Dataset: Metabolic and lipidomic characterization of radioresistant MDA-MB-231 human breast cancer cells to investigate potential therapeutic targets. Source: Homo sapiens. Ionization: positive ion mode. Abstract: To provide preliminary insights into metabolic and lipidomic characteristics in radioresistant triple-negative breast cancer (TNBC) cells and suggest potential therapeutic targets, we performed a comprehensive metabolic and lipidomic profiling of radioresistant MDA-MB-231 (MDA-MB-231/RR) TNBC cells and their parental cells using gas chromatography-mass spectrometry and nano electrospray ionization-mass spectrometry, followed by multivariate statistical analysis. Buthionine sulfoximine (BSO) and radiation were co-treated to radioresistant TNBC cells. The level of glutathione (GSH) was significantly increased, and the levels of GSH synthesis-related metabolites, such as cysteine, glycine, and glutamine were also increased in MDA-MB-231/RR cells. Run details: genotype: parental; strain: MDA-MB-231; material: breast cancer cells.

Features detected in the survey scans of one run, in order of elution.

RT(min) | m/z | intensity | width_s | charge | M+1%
1.16 | 830.4 | 1.9e4 | 1 | - | -
1.16 | 829.0 | 1.8e4 | 2 | - | -
1.16 | 747.7 | 1.8e4 | 3 | - | -
1.16 | 626.9 | 2.8e4 | 12 | - | -
1.16 | 824.8 | 2.1e4 | 11 | - | -
1.16 | 1015.2 | 2.1e4 | 7 | - | -
1.16 | 777.1 | 2.1e4 | 4 | - | -
1.16 | 818.0 | 3.4e4 | 2 | - | -
1.16 | 783.5 | 2.6e4 | 6 | - | -
1.16 | 617.0 | 2.5e4 | 2 | - | -
1.16 | 612.8 | 2.1e4 | 5 | - | -
1.16 | 843.4 | 2.0e4 | 1 | 1 | 55
1.16 | 630.9 | 1.8e4 | 10 | - | -
1.16 | 748.4 | 1.7e4 | 6 | - | -
1.17 | 895.6 | 2.6e4 | 12 | - | -
1.17 | 733.8 | 2.4e4 | 1 | - | -
1.17 | 591.6 | 1.9e4 | 9 | - | -
1.17 | 791.3 | 1.7e4 | 9 | - | -
1.17 | 1035.3 | 2.3e4 | 19 | 1 | 86
1.17 | 836.9 | 2.2e4 | 3 | - | -
1.17 | 508.8 | 2.0e4 | 1 | - | -
1.17 | 1008.4 | 1.8e4 | 3 | - | -
1.17 | 684.9 | 1.8e4 | 1 | - | -
1.17 | 508.6 | 2.5e4 | 5 | - | -
1.17 | 985.4 | 2.4e4 | 8 | - | -
1.17 | 758.0 | 2.1e4 | 3 | - | -
1.17 | 770.5 | 1.9e4 | 6 | - | -
1.17 | 895.8 | 2.2e4 | 9 | - | -
1.17 | 706.6 | 2.2e4 | 9 | 1 | 66
1.17 | 616.4 | 1.9e4 | 4 | - | -
1.17 | 719.5 | 1.9e4 | 5 | - | -
1.17 | 799.4 | 1.9e4 | 2 | - | -
1.17 | 850.6 | 1.7e4 | 2 | - | -
1.18 | 746.4 | 3.2e4 | 2 | - | -
1.18 | 686.2 | 2.6e4 | 2 | - | -
1.18 | 576.4 | 2.4e4 | 6 | - | -
1.18 | 718.5 | 2.3e4 | 4 | - | -
1.18 | 815.6 | 2.3e4 | 9 | - | -
1.18 | 704.4 | 2.1e4 | 9 | - | -
1.18 | 1032.9 | 2.0e4 | 1 | - | -
1.18 | 833.9 | 1.9e4 | 2 | - | -
1.18 | 580.9 | 1.7e4 | 7 | - | -
1.18 | 625.0 | 2.9e4 | 11 | - | -
1.18 | 615.1 | 2.2e4 | 11 | - | -
1.18 | 796.9 | 1.9e4 | 11 | - | -
1.18 | 792.8 | 1.9e4 | 6 | - | -
1.18 | 692.5 | 1.9e4 | 2 | - | -
1.18 | 782.5 | 3.1e4 | 4 | - | -
1.18 | 814.6 | 2.3e4 | 8 | - | -
1.18 | 830.8 | 1.9e4 | 3 | - | -
1.18 | 761.9 | 3.5e4 | 1 | - | -
1.18 | 563.5 | 2.4e4 | 1 | - | -
1.18 | 825.1 | 2.3e4 | 10 | - | -
1.18 | 1168.3 | 2.2e4 | 10 | - | -
1.18 | 1036.6 | 2.0e4 | 7 | - | -
1.18 | 628.2 | 1.7e4 | 3 | - | -
1.18 | 619.1 | 1.7e4 | 3 | - | -
1.19 | 804.8 | 3.5e4 | 8 | 1 | 50
1.19 | 762.5 | 2.9e4 | 15 | - | -
1.19 | 522.8 | 2.3e4 | 8 | - | -
1.19 | 622.9 | 2.0e4 | 3 | - | -
1.19 | 623.4 | 1.8e4 | 3 | - | -
1.19 | 1034.3 | 1.8e4 | 10 | - | -
1.19 | 808.7 | 2.3e4 | 10 | - | -
1.19 | 796.7 | 2.2e4 | 8 | - | -
1.19 | 810.8 | 2.1e4 | 3 | - | -
1.19 | 623.0 | 2.0e4 | 6 | - | -
1.19 | 1037.5 | 1.9e4 | 11 | - | -
1.19 | 1026.5 | 1.7e4 | 2 | - | -
1.19 | 563.3 | 3.4e4 | 2 | - | -
1.19 | 1009.4 | 3.4e4 | 4 | - | -
1.19 | 895.4 | 2.0e4 | 1 | - | -
1.19 | 684.1 | 1.9e4 | 5 | - | -
1.19 | 1169.4 | 1.7e4 | 8 | 1 | 94
1.19 | 983.3 | 1.7e4 | 2 | - | -
1.19 | 585.0 | 2.3e4 | 7 | - | -
1.19 | 775.6 | 2.1e4 | 5 | - | -
1.19 | 791.8 | 1.9e4 | 7 | - | -
1.20 | 704.6 | 2.1e4 | 4 | - | -
1.20 | 687.6 | 2.1e4 | 2 | - | -
1.20 | 522.4 | 1.8e4 | 3 | - | -
1.20 | 1043.2 | 1.7e4 | 2 | - | -
1.20 | 844.3 | 1.7e4 | 7 | - | -
1.20 | 784.5 | 3.1e4 | 3 | - | -
1.20 | 720.1 | 2.9e4 | 2 | - | -
1.20 | 799.0 | 2.3e4 | 14 | - | -
1.20 | 811.6 | 2.1e4 | 6 | - | -
1.20 | 590.8 | 2.0e4 | 5 | - | -
1.20 | 780.7 | 2.0e4 | 1 | - | -
1.20 | 836.2 | 1.8e4 | 4 | - | -
1.20 | 1072.5 | 1.8e4 | 4 | 1 | 60
1.20 | 986.5 | 1.8e4 | 3 | - | -
1.20 | 769.4 | 1.8e4 | 5 | - | -
1.20 | 597.0 | 1.7e4 | 7 | - | -
1.20 | 639.1 | 1.7e4 | 4 | - | -
1.20 | 764.3 | 1.7e4 | 3 | - | -
1.20 | 522.3 | 2.4e4 | 4 | - | -
1.20 | 791.3 | 2.2e4 | 9 | - | -
1.20 | 810.8 | 2.2e4 | 1 | - | -
1.20 | 1037.8 | 2.1e4 | 7 | 1 | 72
